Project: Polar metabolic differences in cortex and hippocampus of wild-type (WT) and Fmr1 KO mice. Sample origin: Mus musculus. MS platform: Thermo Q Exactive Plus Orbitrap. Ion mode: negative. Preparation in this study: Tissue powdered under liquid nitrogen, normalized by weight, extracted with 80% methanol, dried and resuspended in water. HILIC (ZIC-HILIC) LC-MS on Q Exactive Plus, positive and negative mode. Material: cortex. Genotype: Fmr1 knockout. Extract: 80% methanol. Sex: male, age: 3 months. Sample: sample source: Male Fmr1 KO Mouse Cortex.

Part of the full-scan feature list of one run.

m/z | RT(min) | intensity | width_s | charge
520.108 | 7.64 | 4.4e4 | 12 | -
133.991 | 7.64 | 3.8e4 | 26 | -
321.049 | 7.66 | 1.1e5 | 16 | -
325.095 | 7.67 | 2.1e5 | 13 | 1
490.097 | 7.67 | 9.0e4 | 12 | -
324.099 | 7.67 | 5.0e4 | 14 | -
80.964 | 7.69 | 2.0e5 | 23 | -
110.975 | 7.69 | 1.6e5 | 19 | -
327.087 | 7.69 | 1.0e5 | 16 | 1
203.053 | 7.69 | 7.3e4 | 13 | -
788.092 | 7.69 | 4.6e4 | 17 | -
381.031 | 7.69 | 3.8e4 | 13 | -
532.054 | 7.69 | 3.6e4 | 12 | 1
400.080 | 7.69 | 3.6e4 | 17 | -
363.023 | 7.69 | 6.3e4 | 14 | -
330.081 | 7.69 | 4.2e4 | 14 | -
508.108 | 7.71 | 2.6e5 | 13 | 1
217.083 | 7.71 | 5.7e4 | 17 | -
83.024 | 7.71 | 5.0e4 | 9 | -
259.094 | 7.71 | 4.5e4 | 25 | -
456.105 | 7.71 | 3.4e4 | 12 | -
230.067 | 7.72 | 1.3e5 | 20 | -
687.104 | 7.72 | 5.2e4 | 16 | -
369.121 | 7.72 | 4.5e4 | 14 | -
380.093 | 7.72 | 4.2e4 | 27 | -
402.071 | 7.74 | 6.7e4 | 10 | 1
210.038 | 7.74 | 3.4e4 | 12 | -
344.110 | 7.74 | 3.3e4 | 17 | -
179.055 | 7.76 | 3.4e5 | 20 | -
686.100 | 7.76 | 2.1e5 | 15 | -
171.077 | 7.76 | 7.1e4 | 17 | -
482.116 | 7.76 | 4.3e4 | 13 | 1
238.050 | 7.76 | 3.6e4 | 23 | -
381.085 | 7.76 | 1.2e5 | 20 | 1
490.050 | 7.76 | 5.3e4 | 17 | -
480.100 | 7.76 | 4.3e4 | 14 | 1
123.044 | 7.78 | 3.4e5 | 35 | -
73.792 | 7.78 | 2.0e5 | 20 | -
332.057 | 7.78 | 1.8e5 | 23 | -
355.106 | 7.78 | 1.4e5 | 11 | -
497.168 | 7.78 | 1.3e5 | 12 | -
371.137 | 7.78 | 9.5e4 | 15 | -
166.043 | 7.78 | 6.9e4 | 23 | -
257.819 | 7.78 | 5.8e4 | 10 | -
255.822 | 7.78 | 5.6e4 | 9 | -
162.957 | 7.78 | 5.5e4 | 120 | -
396.096 | 7.78 | 5.3e4 | 18 | -
185.117 | 7.78 | 5.2e4 | 124 | -
73.791 | 7.78 | 5.1e4 | 19 | -
399.095 | 7.78 | 4.9e4 | 17 | -
230.998 | 7.78 | 4.4e4 | 5 | -
73.904 | 7.78 | 3.7e4 | 12 | -
136.862 | 7.78 | 3.6e4 | 16 | -
482.133 | 7.78 | 3.6e4 | 10 | -
272.089 | 7.78 | 3.3e4 | 30 | -
599.195 | 7.79 | 7.1e4 | 13 | 1
529.063 | 7.79 | 6.0e4 | 20 | -
420.082 | 7.81 | 3.1e5 | 11 | 1
80.915 | 7.81 | 2.6e5 | 6 | -
208.934 | 7.81 | 5.5e4 | 19 | -
163.061 | 7.81 | 5.0e4 | 32 | -
264.055 | 7.81 | 5.0e4 | 18 | -
172.072 | 7.81 | 4.2e4 | 17 | -
639.188 | 7.81 | 3.8e4 | 13 | -
326.065 | 7.81 | 1.2e5 | 11 | -
366.057 | 7.81 | 9.1e4 | 11 | 1
134.864 | 7.83 | 7.3e4 | 21 | -
372.012 | 7.83 | 6.2e4 | 10 | -
315.024 | 7.83 | 6.1e4 | 29 | -
921.222 | 7.83 | 5.2e4 | 11 | -
136.891 | 7.83 | 3.8e4 | 14 | -
565.202 | 7.84 | 1.9e5 | 14 | 1
498.111 | 7.84 | 1.7e5 | 16 | -
370.015 | 7.84 | 6.9e4 | 9 | -
626.195 | 7.84 | 6.6e4 | 14 | 1
494.119 | 7.84 | 4.7e4 | 13 | -
132.867 | 7.85 | 1.2e5 | 33 | -
98.060 | 7.85 | 9.5e4 | 16 | -
209.030 | 7.85 | 8.6e4 | 43 | -
285.046 | 7.85 | 6.9e4 | 16 | -
557.173 | 7.85 | 5.8e4 | 14 | -
518.137 | 7.85 | 4.9e4 | 15 | -
100.039 | 7.85 | 4.5e4 | 30 | -
227.007 | 7.85 | 4.4e4 | 7 | -
260.998 | 7.85 | 4.2e4 | 9 | -
77.025 | 7.85 | 3.6e4 | 16 | -
248.071 | 7.86 | 6.2e4 | 16 | -
664.060 | 7.86 | 4.1e4 | 19 | -
334.095 | 7.86 | 3.4e4 | 10 | -
500.127 | 7.88 | 2.5e5 | 15 | 1
625.191 | 7.88 | 2.3e5 | 13 | -
229.997 | 7.88 | 1.9e5 | 24 | -
288.120 | 7.88 | 1.3e5 | 23 | 1
134.894 | 7.88 | 1.2e5 | 19 | -
255.032 | 7.88 | 9.1e4 | 7 | -
83.024 | 7.88 | 8.7e4 | 6 | -
245.078 | 7.88 | 8.6e4 | 19 | -
624.195 | 7.88 | 6.8e4 | 13 | -
555.173 | 7.88 | 6.7e4 | 10 | -
768.111 | 7.88 | 5.4e4 | 31 | -
